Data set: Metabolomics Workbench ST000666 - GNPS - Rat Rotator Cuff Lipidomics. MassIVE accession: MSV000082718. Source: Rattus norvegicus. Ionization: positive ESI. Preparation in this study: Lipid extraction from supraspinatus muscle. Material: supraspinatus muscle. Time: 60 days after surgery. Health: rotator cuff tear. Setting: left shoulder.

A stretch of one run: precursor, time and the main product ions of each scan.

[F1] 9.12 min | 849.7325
{"data": {"836.7256": 67,"836.6728": 100,"827.6964": 27,"827.6019": 8,"786.6529": 23,"786.6083": 25,"651.5329": 6,"599.5026": 7,"591.4977": 18,"577.5205": 15,"576.5076": 33,"575.4999": 20,"565.4870": 11,"563.4664": 36,"552.5087": 16,"551.5031": 9,"549.4897": 17,"523.4698": 17}}

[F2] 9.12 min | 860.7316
{"data": {"860.7292": 100,"849.7675": 22,"849.7087": 6,"843.7068": 14,"836.7290": 8,"836.6748": 9,"825.6936": 7,"615.4964": 8,"589.4810": 9,"587.4656": 11,"576.5070": 9,"575.5011": 9,"573.4866": 3,"563.4662": 9,"561.4514": 3,"552.5038": 3,"549.4850": 12,"547.4700": 8}}

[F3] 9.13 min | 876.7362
{"data": {"860.7289": 63,"859.7714": 6,"849.7640": 7,"843.7066": 9,"825.6965": 6,"615.4984": 6,"603.5322": 75,"602.5199": 9,"589.4807": 9,"587.4667": 9,"579.5262": 23,"578.5216": 9,"577.5155": 100,"576.5038": 11,"575.5015": 27,"563.4747": 8,"549.4865": 10,"547.4714": 7}}

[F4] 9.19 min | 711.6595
{"data": {"694.6041": 4,"606.5518": 100,"605.5491": 41,"578.5215": 59,"577.5182": 32,"550.4894": 3,"439.3779": 3,"438.3657": 45,"437.3620": 41,"412.3502": 62,"411.3470": 74,"410.3341": 67,"409.3307": 77,"383.3161": 4,"265.2519": 5}}

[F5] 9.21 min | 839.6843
{"data": {"839.6789": 100,"774.6588": 43,"774.5518": 13,"760.6436": 31,"760.5794": 66,"751.6509": 22,"715.5847": 9,"601.5192": 6,"599.5054": 6,"575.5019": 4,"573.4922": 5,"552.5057": 8,"551.4957": 5,"548.4747": 4,"547.4676": 4,"477.3933": 7,"439.3772": 7,"184.0733": 6}}

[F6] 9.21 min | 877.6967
{"data": {"862.7457": 100,"845.7197": 16,"839.6722": 6,"617.5162": 10,"604.5375": 15,"603.5310": 9,"597.4865": 5,"591.4948": 26,"589.4797": 50,"580.5385": 5,"578.5184": 19,"577.5153": 16,"576.5041": 6,"575.5016": 12,"565.4788": 6,"563.4657": 10,"549.4858": 38,"59.0632": 4}}

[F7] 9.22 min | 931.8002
{"data": {"931.8002": 100,"901.7923": 34,"901.6928": 3,"896.7402": 1,"884.7782": 2,"877.7440": 12,"862.7526": 1,"604.5331": 8,"603.5333": 4,"602.5187": 10,"601.5168": 6,"600.5055": 1,"578.5240": 1,"59.0636": 3}}

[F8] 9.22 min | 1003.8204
{"data": {"931.8006": 100,"901.7824": 18,"604.5365": 4,"602.5219": 4}}

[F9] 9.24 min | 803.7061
{"data": {"786.6331": 4,"777.6685": 74,"741.6008": 100,"736.6475": 4,"576.5056": 6,"575.5043": 6,"59.0636": 10}}

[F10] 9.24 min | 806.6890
{"data": {"806.6846": 75,"803.6803": 100,"803.6135": 22,"786.6334": 5,"777.6683": 52,"743.6293": 4,"741.5964": 81,"736.6345": 3,"603.5386": 8,"577.5179": 12,"576.5085": 11,"575.5019": 38,"549.4865": 22,"547.4714": 5,"530.3896": 4,"184.0734": 20}}

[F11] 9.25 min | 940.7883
{"data": {"940.7858": 97,"923.7679": 7,"905.7466": 11,"891.7752": 41,"891.7055": 100,"890.7762": 16,"856.7454": 38,"855.7411": 11,"618.5150": 8,"617.5101": 8,"600.5077": 8,"599.5054": 7,"592.5010": 8,"578.5186": 8,"577.5143": 17,"576.5045": 13,"575.5010": 9,"574.4884": 7}}

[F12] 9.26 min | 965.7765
{"data": {"965.7863": 45,"947.7886": 100,"947.2839": 5,"940.7805": 22,"891.7761": 6,"891.7141": 10,"856.7531": 3}}

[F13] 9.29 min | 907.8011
{"data": {"904.9131": 5,"872.7373": 7,"812.6687": 100,"795.6399": 9,"634.5092": 6,"625.5164": 9,"606.4800": 5,"578.5240": 5,"547.4696": 5,"491.4076": 10,"430.0882": 17,"429.0860": 22,"356.0700": 11,"355.0688": 18,"341.0172": 7,"281.0509": 5,"221.0840": 5,"59.0632": 10}}

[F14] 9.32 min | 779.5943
{"data": {"779.6024": 30,"767.6133": 100,"698.6288": 7,"551.5010": 11}}

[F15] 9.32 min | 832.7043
{"data": {"832.7039": 99,"815.6735": 4,"779.6044": 50,"767.6130": 100,"761.5895": 3,"747.5714": 3,"698.6277": 7,"603.5318": 4,"601.5150": 3,"577.5149": 4,"575.5018": 56,"573.4880": 10,"551.4999": 10,"549.4857": 4,"521.4597": 4,"355.1921": 3,"184.0728": 4}}

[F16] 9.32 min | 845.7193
{"data": {"845.7205": 100,"832.7056": 22,"832.5812": 6,"779.6047": 6,"767.6166": 12,"617.5081": 1,"603.5341": 2,"591.5014": 2,"589.4821": 34,"577.5172": 2,"575.5025": 20,"573.4828": 3,"551.5034": 17,"549.4891": 4,"547.4659": 2,"521.4539": 1,"277.2159": 8,"179.1432": 3}}

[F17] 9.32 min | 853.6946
{"data": {"845.7200": 100,"845.6604": 12,"832.7065": 11,"779.6000": 4,"767.6130": 6,"589.4818": 50,"575.5034": 7,"551.5016": 26,"549.4896": 5,"277.2160": 7,"59.0641": 3}}

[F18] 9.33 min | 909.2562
{"data": {"909.2560": 100,"906.2579": 99,"905.7817": 67,"853.7156": 16,"845.7167": 9,"606.5504": 5,"604.5359": 4,"432.0875": 4,"431.0872": 4,"430.0879": 4,"429.0880": 28,"359.0288": 6,"357.0673": 3,"355.0700": 18,"341.0173": 4,"299.0615": 4,"281.0532": 4,"221.0841": 4}}

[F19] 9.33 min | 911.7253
{"data": {"911.7280": 100,"909.7151": 2,"909.2558": 54,"908.7953": 52,"906.2592": 29,"905.7759": 20,"894.7227": 3,"845.7136": 3,"821.6469": 5,"793.6107": 7,"604.5340": 2,"576.5060": 3,"432.0853": 2,"431.0847": 4,"430.0892": 4,"429.0887": 5,"357.0661": 3,"355.0706": 5}}

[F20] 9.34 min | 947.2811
{"data": {"947.2845": 50,"929.7905": 100}}

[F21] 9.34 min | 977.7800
{"data": {"977.7914": 100,"947.7699": 4,"947.2844": 58,"946.7862": 19,"929.7878": 42,"783.5776": 2,"59.0637": 2}}

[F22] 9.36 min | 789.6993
{"data": {"772.6500": 43,"771.6462": 22,"602.5187": 43,"601.5159": 47,"600.5047": 44,"599.5004": 59,"575.5016": 18,"574.4871": 28,"573.4847": 27,"548.4743": 18,"547.4693": 22,"517.4232": 26,"494.4255": 18,"493.4241": 32,"492.4118": 59,"491.4086": 100,"490.3937": 36,"489.3936": 49}}

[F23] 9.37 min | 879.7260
{"data": {"871.7343": 100,"871.6567": 3,"615.4937": 26,"589.4788": 18,"577.5164": 25,"575.5033": 4,"277.2164": 5}}

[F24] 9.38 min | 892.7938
{"data": {"892.7874": 100,"879.7397": 44,"875.7669": 25,"871.7348": 17,"857.7564": 52,"839.7489": 3,"619.5225": 8,"618.5151": 2,"615.4973": 3,"605.5408": 2,"603.5320": 17,"601.5168": 54,"593.5089": 4,"589.4808": 3,"577.5167": 48,"576.5049": 2,"575.5013": 49,"573.4840": 4}}

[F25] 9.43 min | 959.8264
{"data": {"959.8282": 95,"914.7750": 100,"897.7512": 28,"879.7400": 16,"617.5123": 39,"615.4962": 41,"613.4800": 4,"603.5314": 9,"601.5192": 30,"599.5022": 22,"597.4857": 4,"569.4566": 4}}

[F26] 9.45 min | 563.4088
{"data": {"563.4058": 20,"535.3768": 100,"509.3587": 11,"503.3480": 3,"237.1138": 3,"197.0813": 35}}

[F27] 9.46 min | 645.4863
{"data": {"645.4868": 100,"627.4736": 2,"613.4604": 2,"591.4980": 26,"591.4443": 26,"577.5189": 22,"577.4274": 7,"563.4097": 2,"559.4144": 1,"535.3811": 2,"509.3722": 2,"449.4138": 1,"441.2976": 1,"263.1256": 1,"237.1120": 2,"197.0809": 37,"163.1484": 1,"149.1328": 1}}

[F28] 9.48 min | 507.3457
{"data": {"399.3127": 7,"399.2540": 100,"381.2406": 20,"367.2354": 8,"367.2229": 11,"353.2463": 14,"349.2134": 8,"338.9711": 6,"299.1616": 13,"263.1224": 8,"257.1194": 7,"249.1107": 7,"231.0982": 6,"223.0970": 9,"217.0874": 7,"199.0736": 11,"197.0806": 96,"181.0837": 7}}

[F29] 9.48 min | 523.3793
{"data": {"523.3803": 100,"507.4421": 10,"507.3505": 25,"505.3678": 12,"491.3493": 5,"399.2514": 46,"399.2001": 5,"367.2271": 5,"299.1675": 11,"275.1252": 6,"263.1290": 5,"245.1188": 8,"237.1115": 8,"235.0986": 5,"197.0801": 78,"191.0719": 5,"169.0848": 5,"163.1471": 4}}

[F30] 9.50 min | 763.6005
{"data": {"763.5975": 28,"738.6585": 96,"605.5491": 40,"577.5182": 81,"551.5049": 10,"549.4865": 16,"523.4698": 4,"493.4250": 8,"467.4109": 15,"465.3933": 100,"439.3769": 64,"437.3615": 36,"265.2505": 4,"184.0730": 4}}

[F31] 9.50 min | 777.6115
{"data": {"777.6102": 50,"763.6600": 18,"763.5993": 68,"738.6578": 100,"605.5447": 37,"590.5227": 15,"577.5162": 86,"576.5061": 42,"575.4994": 16,"551.5018": 10,"549.4825": 16,"548.4756": 14,"504.4098": 14,"503.4088": 10,"480.4137": 14,"465.3943": 79,"439.3791": 46,"437.3602": 31}}

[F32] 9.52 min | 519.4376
{"data": {"519.4365": 100,"493.4217": 63,"493.3507": 2,"493.3104": 6,"465.3924": 30,"265.2517": 4}}

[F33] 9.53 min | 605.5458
{"data": {"605.5449": 100,"519.4396": 30,"493.4236": 14,"465.3935": 6,"411.0452": 10,"313.2715": 1,"265.2506": 1,"217.0173": 13}}

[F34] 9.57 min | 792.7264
{"data": {"790.6922": 30,"775.6678": 18,"603.5248": 48,"602.5205": 24,"601.5196": 53,"575.4959": 33,"573.4873": 27,"549.4788": 14,"547.4681": 28,"545.4560": 16,"521.4467": 25,"520.4429": 18,"519.4376": 46,"495.4305": 39,"494.4259": 38,"493.4219": 100,"492.4115": 29,"491.4089": 52}}

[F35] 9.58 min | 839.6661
{"data": {"828.7069": 100,"828.5477": 6,"814.6909": 42,"811.6825": 9,"601.5190": 5,"599.5071": 10,"597.4860": 7,"575.5004": 5,"573.4871": 6,"571.4705": 5,"552.5054": 8,"551.5009": 4,"549.4838": 5,"547.4710": 7,"533.4568": 9,"531.4419": 15,"494.4316": 5,"493.4222": 6}}

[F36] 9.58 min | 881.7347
{"data": {"881.7429": 94,"869.7191": 100,"845.6610": 18,"796.6461": 3,"59.0637": 3}}

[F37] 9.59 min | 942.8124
{"data": {"940.7533": 100,"931.8025": 39,"925.7770": 18,"923.7528": 7,"907.7703": 4,"649.5153": 5,"645.5442": 5,"643.5273": 6,"629.5447": 13,"627.5341": 5,"623.4952": 4,"621.4858": 13,"619.5311": 6,"617.5117": 6,"615.4966": 9,"603.5366": 6,"601.5193": 5,"595.4727": 18}}

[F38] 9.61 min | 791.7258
{"data": {"774.6671": 40,"757.6311": 47,"604.5369": 23,"603.5338": 60,"602.5209": 52,"576.5055": 100,"575.5019": 39,"574.4903": 52,"548.4733": 40,"546.4587": 45,"520.4427": 35,"518.4275": 76,"517.4247": 40,"496.4430": 35,"494.4275": 76,"493.4245": 45,"492.4125": 45,"491.4093": 31}}

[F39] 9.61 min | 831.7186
{"data": {"831.7140": 100,"791.6918": 56,"604.5380": 5,"602.5203": 11,"576.5046": 21,"575.5016": 9,"574.4895": 10,"548.4753": 7,"546.4595": 8,"520.4413": 6,"518.4263": 15,"517.4240": 6,"496.4438": 7,"494.4259": 16,"493.4213": 9,"492.4132": 8,"491.4083": 5,"59.0635": 9}}

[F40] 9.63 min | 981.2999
{"data": {"979.7958": 38,"964.2495": 18,"921.7259": 68,"504.1086": 42,"503.1035": 82,"430.0883": 46,"429.0879": 100,"415.0367": 22,"359.0277": 21,"356.0693": 25,"355.0693": 69,"341.0169": 17,"299.0611": 42,"295.1028": 13,"282.0510": 14,"281.0508": 37,"239.0941": 12,"221.0836": 20}}

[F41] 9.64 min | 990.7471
{"data": {"990.7506": 63,"981.2758": 100,"980.8175": 4,"980.2766": 12,"796.6478": 8,"504.1086": 5,"503.1091": 5,"430.0878": 5,"429.0866": 5,"355.0713": 4,"299.0597": 4}}

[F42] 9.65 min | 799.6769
{"data": {"799.6799": 100,"781.6685": 3,"752.6770": 70,"752.5605": 3,"599.5039": 4,"591.4983": 33,"577.5186": 15,"563.5011": 6,"521.4547": 3,"517.4242": 5,"507.4382": 4,"495.4399": 5,"493.4258": 4,"479.4090": 22,"453.3938": 16,"451.3767": 4,"411.0474": 5,"217.0177": 4}}

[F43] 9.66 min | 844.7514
{"data": {"829.7103": 83,"827.7018": 74,"821.6633": 100,"809.6911": 9,"601.5117": 36,"600.5054": 26,"599.4969": 25,"598.4868": 13,"575.4958": 17,"574.4913": 21,"573.4788": 66,"572.4757": 42,"571.4714": 15,"549.4785": 32,"548.4746": 32,"547.4655": 69,"546.4592": 60,"545.4559": 23}}

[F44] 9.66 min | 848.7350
{"data": {"844.7298": 100,"827.7045": 15,"821.6607": 5,"603.5290": 6,"601.5085": 9,"600.5063": 7,"599.4990": 6,"589.5196": 5,"577.5156": 8,"575.5019": 62,"573.4789": 15,"572.4744": 13,"551.5011": 23,"549.4821": 20,"548.4755": 9,"547.4641": 22,"546.4592": 16,"545.4569": 6}}

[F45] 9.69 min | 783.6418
{"data": {"783.6418": 100,"778.6903": 89,"603.5374": 11,"589.5166": 8,"575.5011": 12,"561.4872": 10,"549.4815": 4,"547.4689": 4,"533.4564": 7,"521.4550": 6,"519.4398": 8,"507.4377": 5,"505.4246": 15,"491.4106": 8,"481.4249": 26,"479.4072": 7,"477.3919": 8,"184.0733": 12}}

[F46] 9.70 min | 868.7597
{"data": {"865.9815": 6,"851.7094": 69,"842.7230": 4,"833.6993": 8,"623.4939": 6,"599.5020": 30,"597.4864": 84,"573.4866": 73,"571.4712": 100,"569.4532": 6,"549.4791": 7,"548.4745": 6,"547.4715": 19,"545.4573": 16,"523.4615": 19,"522.4594": 22,"521.4553": 10,"261.2218": 5}}

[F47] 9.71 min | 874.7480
{"data": {"868.7336": 49,"857.7516": 19,"851.7120": 14,"618.5167": 6,"603.5301": 10,"601.5178": 98,"600.5026": 4,"599.5033": 9,"597.4861": 26,"590.4808": 3,"577.5162": 82,"576.5052": 5,"575.5024": 100,"573.4872": 29,"571.4717": 32,"549.4863": 5,"523.4602": 4,"522.4585": 5}}

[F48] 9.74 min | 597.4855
{"data": {"597.4865": 100,"547.4692": 57,"545.4534": 16,"495.4382": 18}}

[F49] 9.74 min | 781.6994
{"data": {"781.6964": 32,"766.6902": 11,"577.5197": 69,"549.4861": 48,"523.4699": 13,"521.4563": 63,"495.4410": 46,"493.4257": 100,"467.4099": 48,"59.0646": 4}}

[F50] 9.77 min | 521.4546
{"data": {"521.4553": 100,"519.8127": 1,"493.4246": 32,"467.4073": 12,"237.2212": 1,"211.2047": 1}}

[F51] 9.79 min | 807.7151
{"data": {"807.7152": 61,"792.7098": 4,"603.5306": 16,"577.5118": 3,"575.5031": 72,"549.4871": 33,"547.4708": 100,"521.4557": 91,"519.4399": 80,"495.4403": 67,"493.4253": 34,"263.2383": 4,"211.2062": 3,"184.0730": 4,"59.0640": 7}}

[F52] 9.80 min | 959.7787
{"data": {"959.7877": 100,"949.7202": 86,"923.7086": 21,"874.6921": 3,"59.0638": 6}}

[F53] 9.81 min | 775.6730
{"data": {"775.6712": 100,"757.7523": 5,"757.6805": 3,"603.5249": 8,"575.5140": 5,"549.4836": 1,"547.4949": 4,"547.4724": 16,"521.4552": 19,"519.4481": 10,"519.4378": 3,"495.4427": 17,"493.4072": 3,"285.2546": 5,"93.0711": 2}}

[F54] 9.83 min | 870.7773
{"data": {"859.7427": 74,"853.7186": 100,"833.7281": 15,"625.5083": 22,"624.5060": 15,"599.4942": 30,"598.4902": 21,"597.4793": 35,"596.4741": 22,"577.5095": 30,"576.5067": 30,"575.4972": 28,"573.4817": 42,"572.4744": 29,"571.4678": 17,"549.4777": 80,"548.4752": 89,"547.4704": 34}}

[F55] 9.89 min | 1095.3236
{"data": {"1095.3231": 17,"1054.2902": 100,"1053.9639": 4,"956.7669": 45,"944.7734": 4,"647.5001": 6,"623.5024": 8,"611.4994": 7,"599.5016": 11,"503.1025": 6,"429.0869": 9,"355.0693": 17,"299.0610": 6,"239.0937": 4}}

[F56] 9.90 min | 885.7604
{"data": {"885.7503": 100,"849.6923": 64,"569.4553": 3,"59.0647": 10}}

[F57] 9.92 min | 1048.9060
{"data": {"1048.9077": 100,"994.7828": 33,"977.7520": 2,"695.5027": 1,"649.5161": 14,"648.6271": 4,"647.5021": 2,"632.6312": 2,"630.6165": 12,"618.6158": 1,"602.5853": 2,"264.2681": 4,"195.0359": 9}}

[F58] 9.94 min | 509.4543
{"data": {"509.4569": 100,"448.9898": 10,"337.2729": 35,"337.2269": 6,"337.1667": 2,"337.1459": 2,"279.0931": 4,"211.2003": 2,"197.0835": 22,"169.0821": 2,"163.1468": 5,"151.0784": 3,"149.1328": 2}}

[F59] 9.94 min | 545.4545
{"data": {"545.4548": 44,"523.4695": 100,"523.3777": 5,"509.4528": 11,"509.3671": 3,"337.2754": 4,"239.2383": 3,"197.0800": 3}}

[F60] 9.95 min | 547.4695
{"data": {"547.4707": 100,"545.4551": 26,"523.4713": 28,"523.3765": 1,"509.4776": 1,"509.4510": 2,"509.3574": 1,"337.2722": 1,"263.2396": 1,"211.2045": 1}}

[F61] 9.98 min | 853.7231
{"data": {"853.7234": 100,"851.0268": 1,"835.7158": 3,"768.7063": 6,"599.5005": 1,"597.4855": 7,"577.5193": 1,"575.5009": 3,"573.4852": 2,"571.4681": 1,"551.5027": 4,"523.4716": 11,"495.4397": 11,"313.2738": 1,"261.2219": 1}}

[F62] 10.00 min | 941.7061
{"data": {"941.6978": 64,"935.7788": 100,"925.7217": 89,"918.7609": 4}}

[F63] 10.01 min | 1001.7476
{"data": {"1001.7514": 100,"996.7982": 48,"979.7723": 4,"699.5320": 2,"697.5159": 2,"651.5304": 16,"649.5165": 5,"647.5004": 3}}

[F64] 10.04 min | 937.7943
{"data": {"937.7927": 100,"917.6970": 31,"893.7354": 2,"893.6925": 2,"879.7366": 14,"59.0641": 7}}

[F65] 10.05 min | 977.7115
{"data": {"944.7679": 100,"927.7415": 5,"671.5012": 9,"623.5020": 33,"599.5009": 30,"313.2751": 5}}

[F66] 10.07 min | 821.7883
{"data": {"819.1389": 6,"804.7125": 11,"604.5363": 9,"578.5186": 11,"577.5170": 6,"576.5026": 100,"575.4993": 72,"550.4869": 82,"549.4834": 56,"548.4717": 99,"547.4683": 83,"524.4717": 83,"523.4688": 64,"522.4579": 29,"521.4551": 18,"520.4439": 4,"264.2408": 4,"263.2373": 8}}

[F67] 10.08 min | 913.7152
{"data": {"913.7263": 100,"908.7662": 96,"891.7349": 8,"861.7669": 9,"649.5158": 5,"635.4977": 4,"623.4994": 5,"621.4897": 4,"611.5003": 5,"609.4857": 6,"603.5374": 3,"589.5157": 10,"587.5021": 6,"575.4991": 4,"563.5009": 33,"561.4832": 4,"59.0636": 3}}

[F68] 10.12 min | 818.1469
{"data": {"649.6320": 7,"649.5164": 100,"625.5169": 58,"601.5186": 60,"339.2869": 6}}

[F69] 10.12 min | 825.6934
{"data": {"825.6903": 100,"823.0620": 1,"817.6960": 2,"649.6260": 1,"649.5156": 18,"631.6209": 1,"625.5148": 11,"601.5176": 12,"597.4831": 1,"575.4979": 1,"569.4510": 1,"547.4731": 1,"545.4486": 1,"337.2728": 1}}

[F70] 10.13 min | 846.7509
{"data": {"846.7484": 51,"844.0735": 6,"829.7227": 38,"811.7135": 9,"603.5309": 6,"601.5144": 63,"577.5135": 19,"575.4977": 94,"573.4825": 100,"551.5009": 25,"549.4828": 98,"547.4676": 68,"545.4543": 4,"313.2738": 7,"263.2370": 12,"261.2215": 4,"239.2374": 4,"237.2214": 4}}

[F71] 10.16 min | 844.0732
{"data": {"829.7234": 100,"811.7200": 9,"782.7213": 8,"782.5647": 20,"623.5006": 10,"601.5156": 4,"573.4852": 43,"551.5023": 14,"523.4725": 3,"509.4575": 4,"317.2453": 3,"261.2226": 6}}

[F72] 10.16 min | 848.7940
{"data": {"831.7336": 25,"829.7280": 14,"813.7205": 6,"603.5230": 16,"602.5198": 10,"579.5243": 6,"577.5076": 47,"576.5043": 42,"575.4938": 100,"574.4890": 74,"573.4857": 26,"553.5084": 20,"552.5059": 20,"551.4943": 47,"550.4891": 37,"549.4819": 25,"548.4737": 14,"547.4684": 6}}

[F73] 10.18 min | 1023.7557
{"data": {"1023.7469": 9,"963.8044": 100,"927.7366": 54,"878.7266": 13,"195.0356": 21}}

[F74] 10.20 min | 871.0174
{"data": {"855.7397": 100,"853.7260": 5,"837.7291": 4,"599.5020": 18,"597.4866": 11,"577.5154": 3,"575.4993": 5,"573.4841": 8,"551.4996": 16,"549.4842": 6}}
